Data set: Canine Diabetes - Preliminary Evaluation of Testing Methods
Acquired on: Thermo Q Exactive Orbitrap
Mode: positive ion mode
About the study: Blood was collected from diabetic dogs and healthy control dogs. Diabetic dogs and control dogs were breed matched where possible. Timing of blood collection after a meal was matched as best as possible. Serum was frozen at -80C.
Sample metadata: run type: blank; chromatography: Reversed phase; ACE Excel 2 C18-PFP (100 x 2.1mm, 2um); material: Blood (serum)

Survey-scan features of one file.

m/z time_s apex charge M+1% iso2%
195.1738 536 1.1e5 - - -
177.1635 536 1.1e5 - - -
79.0178 536 3.0e5 - - -
213.1842 536 1.3e5 1 19 -
90.5067 536 1.9e5 - - -
73.5316 536 1.4e5 - - -
309.2262 536 2.9e5 1 18 -
326.2527 536 1.2e5 1 23 -
331.2081 537 2.7e5 1 22 -
365.1196 537 1.9e5 1 20 -
82.5371 537 4.4e5 - - -
73.5316 537 1.3e5 - - -
285.1302 537 1.5e5 - - -
129.1272 538 1.6e5 - - -
77.9985 538 1.3e5 - - -
153.0543 538 2.5e5 - - -
168.0157 538 3.3e5 - - -
237.0864 538 9.5e4 - - -
79.0178 539 3.1e5 - - -
99.0138 539 2.7e5 - - -
95.0444 539 2.5e5 - - -
82.0191 539 1.6e5 - - -
201.0955 539 1.1e5 - - -
363.2367 540 2.4e5 1 23 -
156.0417 540 1.1e5 - - -
221.6087 540 4.4e5 2 22 -
90.5066 540 2.0e5 - - -
77.9985 540 1.4e5 - - -
73.5316 540 1.3e5 - - -
385.2188 540 8.7e4 - - -
82.0221 541 6.5e5 - - -
95.0437 541 2.6e5 - - -
207.1587 541 4.7e5 1 11 -
229.1406 541 2.9e5 1 12 -
224.1850 541 2.6e5 1 12 -
82.0221 541 6.0e5 - - -
79.0178 541 2.7e5 - - -
146.4992 541 1.1e5 - - -
91.5044 541 9.8e4 - - -
88.5090 542 1.1e5 - - -
329.1563 542 2.0e5 1 20 -
102.0068 542 3.2e5 - - -
77.9985 543 1.3e5 - - -
345.2263 543 3.2e5 1 22 -
380.2634 543 2.2e5 1 17 -
90.5497 543 9.1e4 - - -
83.5169 543 2.4e5 - - -
82.0221 543 6.6e5 - - -
95.0438 543 2.6e5 - - -
177.1269 544 9.7e4 - - -
202.1222 544 6.8e5 1 14 -
77.9985 544 1.3e5 - - -
82.0220 544 6.6e5 - - -
73.5316 545 1.6e5 - - -
363.2368 545 2.0e5 1 17 -
183.1011 545 1.2e5 - - -
102.1410 546 9.5e4 - - -
91.5045 546 1.0e5 - - -
82.0221 546 6.6e5 - - -
90.5483 546 1.0e5 - - -
83.5169 546 2.4e5 - - -
88.5090 546 9.3e4 - - -
79.0178 546 2.6e5 - - -
77.9985 546 1.3e5 - - -
277.1039 547 1.0e5 - - -
91.5044 548 9.4e4 - - -
73.5316 548 1.3e5 - - -
329.1562 548 1.9e5 1 21 -
91.5044 549 8.8e4 - - -
77.9985 549 1.4e5 - - -
183.1377 549 1.1e5 - - -
223.1300 549 1.2e5 - - -
269.1357 549 1.2e5 - - -
90.5068 550 2.5e5 - - -
73.5316 550 1.5e5 - - -
83.5169 550 2.4e5 - - -
82.0191 550 1.5e5 - - -
177.1270 550 2.0e5 1 16 -
177.1480 551 1.1e5 - - -
82.0221 551 6.2e5 - - -
321.1437 551 6.8e5 1 16 5
199.1304 551 1.3e5 - - -
79.0178 552 2.7e5 - - -
82.5184 552 8.7e4 - - -
83.5169 552 2.2e5 - - -
208.1304 552 1.5e5 - - -
90.0086 552 9.5e4 - - -
95.0438 552 2.9e5 - - -
209.1165 552 8.9e4 - - -
82.0221 553 6.5e5 - - -
268.0850 553 1.5e5 - - -
88.5090 553 1.1e5 - - -
134.5460 553 9.7e4 - - -
171.1012 553 6.2e5 1 10 -
189.1117 553 3.8e5 1 11 -
73.5316 553 1.4e5 - - -
125.0960 553 1.3e5 - - -
143.5514 553 9.9e4 - - -
219.1375 553 8.7e4 - - -
82.5371 553 3.7e5 - - -
175.5727 553 3.4e5 2 18 -
186.1486 554 1.1e5 - - -
293.0761 554 1.0e5 - - -
83.5169 554 2.3e5 - - -
185.0229 554 4.3e5 - - -
171.0053 554 1.4e5 - - -
82.0221 555 6.1e5 - - -
82.5371 555 4.0e5 - - -
77.9985 555 1.6e5 - - -
90.5497 555 9.4e4 - - -
91.5045 555 1.2e5 - - -
82.0221 556 6.3e5 - - -
152.9468 556 1.0e5 - - -
83.5168 557 2.3e5 - - -
73.5316 557 1.3e5 - - -
147.0619 557 1.1e5 - - -
279.1196 557 2.7e5 1 16 -
109.1013 557 1.2e5 - - -
274.1642 557 1.2e5 - - -
91.5044 557 9.0e4 - - -
82.0221 557 6.2e5 - - -
88.5090 557 1.0e5 - - -
82.5371 557 3.7e5 - - -
77.9985 558 1.3e5 - - -
102.0069 558 3.1e5 - - -
79.0178 559 2.7e5 - - -
73.5316 559 1.4e5 - - -
205.0596 559 1.1e5 - - -
256.1686 559 1.0e5 - - -
193.1309 559 1.0e5 - - -
88.5090 559 1.0e5 - - -
91.5044 559 1.0e5 - - -
90.5067 559 2.4e5 - - -
73.5316 559 1.4e5 - - -
73.0647 560 1.8e5 - - -
155.5045 560 1.1e5 - - -
82.0221 560 6.3e5 - - -
131.1065 560 5.4e5 1 10 -
156.0672 560 3.0e5 2 14 -
236.1849 560 2.4e5 1 12 -
90.0086 560 9.1e4 - - -
79.0177 561 2.8e5 - - -
73.0647 561 2.1e5 - - -
149.5332 561 2.5e5 - - -
159.0649 561 1.9e5 - - -
82.5371 561 3.9e5 - - -
170.0464 561 3.5e5 2 14 -
241.0676 561 1.1e5 - - -
158.5385 561 9.5e4 - - -
222.1695 561 9.3e4 - - -
102.1410 561 9.0e4 - - -
90.5067 561 2.5e5 - - -
77.9985 561 1.5e5 - - -
91.5044 561 1.0e5 - - -
77.9985 562 1.6e5 - - -
201.1118 562 9.2e4 - - -
73.5316 562 1.5e5 - - -
91.5044 563 1.1e5 - - -
82.0221 563 6.1e5 - - -
251.1611 563 2.5e5 1 16 -
88.5089 563 1.1e5 - - -
95.0438 563 2.7e5 - - -
251.1248 563 1.9e5 1 15 -
211.1688 563 9.4e4 1 11 -
102.0059 564 3.1e5 - - -
73.5316 564 1.6e5 - - -
91.5044 564 1.1e5 - - -
90.5067 565 2.7e5 - - -
79.0178 566 2.6e5 - - -
95.0438 566 2.6e5 - - -
90.5067 566 2.6e5 - - -
83.5168 566 2.4e5 - - -
267.1196 566 2.0e5 1 16 -
102.1414 566 8.8e4 - - -
384.2945 566 1.8e5 - - -
367.2682 566 1.1e5 1 13 -
198.1484 567 1.8e5 1 8 -
216.1589 567 3.1e5 1 10 -
91.5045 567 1.0e5 - - -
212.6035 567 2.1e5 - - -
389.2499 567 1.5e5 - - -
345.2263 567 4.4e5 1 19 -
77.9985 568 1.5e5 - - -
155.0593 568 1.1e5 - - -
367.2080 568 1.0e5 1 21 -
239.1247 568 2.8e5 - - -
214.1222 568 9.9e4 - - -
95.0438 569 2.8e5 - - -
82.5371 569 3.8e5 - - -
327.2157 569 2.8e5 1 20 -
91.5045 570 1.0e5 - - -
82.0221 570 6.4e5 - - -
291.1946 570 9.4e4 1 27 -
221.0914 570 2.7e5 1 13 -
91.5044 571 1.0e5 - - -
130.1587 571 9.2e4 - - -
91.5043 572 9.5e4 - - -
441.2452 572 8.7e4 1 13 -
82.0221 572 6.2e5 - - -
73.5316 572 1.7e5 - - -
